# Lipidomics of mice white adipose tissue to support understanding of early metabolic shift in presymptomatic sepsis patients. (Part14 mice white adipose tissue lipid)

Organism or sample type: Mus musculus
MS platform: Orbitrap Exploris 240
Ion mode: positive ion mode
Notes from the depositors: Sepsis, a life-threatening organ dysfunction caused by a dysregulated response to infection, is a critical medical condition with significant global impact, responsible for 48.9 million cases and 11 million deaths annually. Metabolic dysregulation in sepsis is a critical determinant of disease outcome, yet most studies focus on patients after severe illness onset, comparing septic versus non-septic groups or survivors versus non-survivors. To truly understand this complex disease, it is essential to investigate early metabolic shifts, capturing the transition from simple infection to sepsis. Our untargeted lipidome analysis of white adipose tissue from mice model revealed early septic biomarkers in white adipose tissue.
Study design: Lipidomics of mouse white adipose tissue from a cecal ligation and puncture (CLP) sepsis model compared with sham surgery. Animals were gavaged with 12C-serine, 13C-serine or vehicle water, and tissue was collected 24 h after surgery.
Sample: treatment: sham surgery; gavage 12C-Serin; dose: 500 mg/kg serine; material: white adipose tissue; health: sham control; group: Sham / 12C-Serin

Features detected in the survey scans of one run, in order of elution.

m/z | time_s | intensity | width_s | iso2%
560.502 | 587 | 8.1e5 | 10 | 10
726.543 | 587 | 1.5e5 | 13 | -
587.465 | 588 | 6.1e5 | 9 | -
603.438 | 588 | 3.8e5 | 9 | -
632.525 | 588 | 2.3e5 | 16 | -
576.475 | 588 | 1.2e5 | 9 | -
720.548 | 589 | 1.3e5 | 9 | -
1106.170 | 590 | 2.8e5 | 11 | 44
1104.170 | 590 | 2.3e5 | 10 | -
832.581 | 592 | 2.2e5 | 10 | -
789.612 | 592 | 1.2e5 | 12 | -
808.584 | 594 | 1.2e5 | 14 | -
900.135 | 594 | 1.8e5 | 8 | -
936.233 | 595 | 5.9e5 | 9 | 74
890.283 | 595 | 4.2e5 | 9 | 69
915.116 | 595 | 3.3e5 | 9 | 85
901.137 | 595 | 1.9e5 | 8 | -
899.137 | 595 | 1.7e5 | 8 | -
482.493 | 595 | 1.4e5 | 9 | -
950.249 | 595 | 6.8e5 | 9 | 71
922.218 | 596 | 1.4e6 | 9 | 76
839.218 | 596 | 1.5e5 | 9 | -
877.161 | 596 | 1.2e5 | 10 | -
1100.266 | 599 | 1.2e5 | 11 | -
1047.202 | 599 | 1.7e5 | 11 | -
836.617 | 601 | 4.7e5 | 12 | -
605.442 | 601 | 1.3e5 | 8 | -
589.471 | 601 | 1.3e5 | 9 | -
610.541 | 601 | 6.4e5 | 9 | 14
624.557 | 601 | 4.3e5 | 9 | -
488.301 | 601 | 2.9e5 | 3 | -
379.014 | 601 | 2.3e5 | 3 | -
638.572 | 601 | 2.0e5 | 8 | -
285.242 | 601 | 1.7e5 | 9 | -
902.814 | 601 | 1.5e5 | 4 | -
900.800 | 601 | 1.5e5 | 3 | -
898.785 | 601 | 1.2e5 | 3 | -
337.274 | 601 | 1.2e5 | 9 | -
603.439 | 603 | 1.0e6 | 9 | -
547.472 | 603 | 2.0e5 | 9 | -
